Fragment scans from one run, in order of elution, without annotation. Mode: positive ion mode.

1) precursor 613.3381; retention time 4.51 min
strong (>30%): 613.3408
weak (<5%): 613.4520

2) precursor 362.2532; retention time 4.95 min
strong (>30%): 243.1586
medium (5-30%): 135.1167 153.1258 244.1603 362.2512
weak (<5%): 102.0908 107.0857 111.0782 154.1301 156.1350 183.1473 199.1324 217.1462 225.1481 233.1872 245.1632 251.1975

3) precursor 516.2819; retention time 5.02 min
strong (>30%): 516.2818
medium (5-30%): 513.7723

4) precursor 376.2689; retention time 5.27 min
strong (>30%): 257.1747
medium (5-30%): 137.0608 149.1313 258.1772 376.2695
weak (<5%): 239.1653

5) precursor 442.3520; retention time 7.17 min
strong (>30%): 323.2569 442.3526
medium (5-30%): 99.0443 109.1005 121.0991 135.1169 141.1266 155.1055 169.1591 183.1355 245.2264 251.2355 261.2198 307.2616 324.2601 325.2710
weak (<5%): 263.2347 326.2736

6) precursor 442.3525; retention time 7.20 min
strong (>30%): 323.2576
medium (5-30%): 153.1275 324.2597 325.2689 442.3510
weak (<5%): 99.0431 107.0865 109.1017 121.0994 135.1168 149.1332 154.1300 155.1052 197.1530 251.2364 261.2188 279.2333 307.2617

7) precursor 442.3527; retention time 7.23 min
strong (>30%): 323.2574 324.2599 325.2737
medium (5-30%): 99.0462 153.1264 197.1525 261.2288 326.2715 442.3510
weak (<5%): 109.1021

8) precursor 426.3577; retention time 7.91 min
strong (>30%): 307.2631
medium (5-30%): 95.0860 308.2659 426.3560
weak (<5%): 93.0704 99.0439 105.0692 109.1011 113.0598 119.0848 121.1015 123.1167 133.1015 135.1169 137.1327 147.1159 149.0935 309.2665

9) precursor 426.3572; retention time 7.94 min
strong (>30%): 307.2629
medium (5-30%): 95.0850 109.1012 308.2651 426.3571
weak (<5%): 93.0686 97.0631 99.0450 107.0847 111.0820 119.0883 123.0810 123.1162 133.1006 135.1167 149.1341 161.1321 309.2700

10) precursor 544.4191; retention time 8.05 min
strong (>30%): 215.1270 255.2317
medium (5-30%): 216.1301 256.2345 544.4210

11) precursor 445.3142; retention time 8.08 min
strong (>30%): 283.2629 445.3130
medium (5-30%): 284.2653

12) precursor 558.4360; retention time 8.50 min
strong (>30%): 201.1118 283.2625
medium (5-30%): 202.1150 284.2646 558.4363
weak (<5%): 157.0853 183.0976 203.1163 285.2710

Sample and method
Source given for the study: Homo sapiens
Mass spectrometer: maXis
Material: child mattress dust
Health: no asthma
Study: Mattress Dust
Keywords: asthma
MassIVE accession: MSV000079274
